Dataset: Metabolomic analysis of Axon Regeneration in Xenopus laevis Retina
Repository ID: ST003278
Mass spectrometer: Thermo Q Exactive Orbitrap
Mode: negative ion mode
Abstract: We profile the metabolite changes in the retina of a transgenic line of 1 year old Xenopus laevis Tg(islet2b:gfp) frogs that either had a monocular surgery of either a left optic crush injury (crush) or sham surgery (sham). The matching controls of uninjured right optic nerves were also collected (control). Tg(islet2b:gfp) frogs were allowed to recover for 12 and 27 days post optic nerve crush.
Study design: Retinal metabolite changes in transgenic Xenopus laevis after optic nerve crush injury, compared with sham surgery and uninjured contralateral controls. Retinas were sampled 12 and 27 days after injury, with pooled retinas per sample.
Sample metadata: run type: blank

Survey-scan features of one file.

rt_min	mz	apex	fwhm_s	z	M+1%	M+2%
12.37	136.862	4.4e4	19	-	-	-
12.37	80.974	4.0e4	35	-	-	-
12.37	84.950	3.8e4	18	-	-	-
12.37	235.083	3.8e4	43	1	14	-
12.37	190.928	3.1e4	6	1	4	6
12.37	218.093	2.8e4	19	-	-	-
12.37	204.943	2.8e4	6	1	3	-
12.37	170.870	2.5e4	6	-	-	-
12.37	119.034	2.0e4	6	-	-	-
12.37	82.971	1.7e4	33	-	-	-
12.37	92.006	1.7e4	6	-	-	-
12.37	184.886	1.6e4	6	-	-	-
12.37	172.867	1.6e4	6	-	-	-
12.37	160.843	1.5e4	9	-	-	-
12.37	136.861	1.4e4	18	-	-	-
12.37	180.899	1.4e4	8	-	-	-
12.37	218.959	1.2e4	6	1	5	17
12.37	157.870	1.0e4	18	-	-	-
12.37	186.883	1.0e4	6	-	-	-
12.37	102.956	9.0e3	5	-	-	-
12.37	129.975	8.8e3	9	-	-	-
12.37	194.915	8.7e3	8	-	-	-
12.37	174.955	7.1e3	9	-	-	-
12.37	107.993	6.7e3	13	-	-	-
12.37	146.938	5.5e3	19	-	-	-
12.37	93.007	5.4e3	9	-	-	-
12.37	189.931	5.3e3	6	-	-	-
12.37	203.947	5.3e3	8	-	-	-
12.37	126.880	5.3e3	14	-	-	-
12.37	188.971	5.3e3	6	-	-	-
12.37	258.916	5.0e3	9	-	-	-
12.37	148.006	4.5e3	27	-	-	-
12.37	272.932	4.3e3	14	-	-	-
12.37	182.896	4.2e3	9	-	-	-
12.37	105.959	4.0e3	14	-	-	-
12.37	172.993	3.8e3	9	-	-	-
12.37	170.943	3.7e3	13	-	-	-
12.37	158.978	3.4e3	18	-	-	-
12.37	179.902	3.0e3	6	-	-	-
12.37	206.012	2.0e3	11	-	-	-
12.37	94.924	2.0e3	16	-	-	-
12.37	214.879	1.9e3	19	-	-	-
12.37	307.960	1.9e3	6	-	-	-
12.37	92.927	1.9e3	8	-	-	-
12.37	208.939	1.8e3	31	-	-	-
12.37	176.816	1.8e3	16	-	-	-
12.37	169.873	1.8e3	19	-	-	-
12.37	128.932	1.7e3	27	-	-	-
12.37	168.875	1.7e3	27	-	-	-
12.37	168.835	1.4e3	29	-	-	-
12.37	238.858	1.4e3	24	-	-	-
12.37	210.823	1.4e3	16	-	-	-
12.37	340.919	1.4e3	16	-	-	-
12.37	384.935	1.3e3	30	-	-	-
12.37	249.099	1.3e3	29	-	-	-
12.37	270.065	1.3e3	22	-	-	-
12.37	145.941	1.2e3	18	-	-	-
12.37	271.935	9.9e2	37	-	-	-
12.37	350.874	9.8e2	11	-	-	-
12.37	245.984	9.2e2	38	-	-	-
12.37	182.890	8.5e2	30	-	-	-
12.37	263.957	8.3e2	24	-	-	-
12.37	121.028	8.2e2	13	-	-	-
12.37	258.985	7.2e2	47	-	-	-
12.37	400.857	6.9e2	14	-	-	-
12.37	422.230	6.3e2	14	-	-	-
12.37	195.992	4.1e2	16	-	-	-
12.40	178.880	9.6e3	9	-	-	-
12.40	231.071	5.6e3	19	-	-	-
12.40	200.119	5.6e3	19	1	11	-
12.40	344.979	3.4e3	63	-	-	-
12.40	159.878	2.5e3	18	-	-	-
12.40	178.815	2.2e3	22	-	-	-
12.40	188.932	2.0e3	22	-	-	-
12.40	197.889	1.9e3	22	-	-	-
12.40	181.899	1.5e3	27	-	-	-
12.40	164.899	1.5e3	38	-	-	-
12.40	250.884	1.2e3	11	-	-	-
12.40	126.904	1.1e3	23	-	-	-
12.40	326.903	9.2e2	14	-	-	-
12.40	187.106	8.6e2	22	-	-	-
12.40	160.975	7.6e2	11	-	-	-
12.40	164.947	6.7e2	18	-	-	-
12.40	345.183	6.4e2	11	-	-	-
12.40	148.952	5.9e2	13	-	-	-
12.40	189.016	5.7e2	15	-	-	-
12.45	277.130	1.3e3	51	-	-	-
12.48	286.081	2.0e4	16	1	14	-
12.48	193.815	8.5e3	8	-	-	-
12.48	214.134	6.1e3	19	-	-	-
12.48	186.103	6.0e3	18	-	-	-
12.48	107.993	5.3e3	6	-	-	-
12.48	188.897	3.4e3	8	-	-	-
12.48	209.948	2.4e3	8	-	-	-
12.48	138.019	1.8e3	19	-	-	-
12.48	232.109	1.6e3	16	-	-	-
12.48	115.002	1.4e3	19	-	-	-
12.48	203.798	1.3e3	16	-	-	-
12.48	246.125	1.2e3	15	-	-	-
12.48	145.949	1.1e3	16	-	-	-
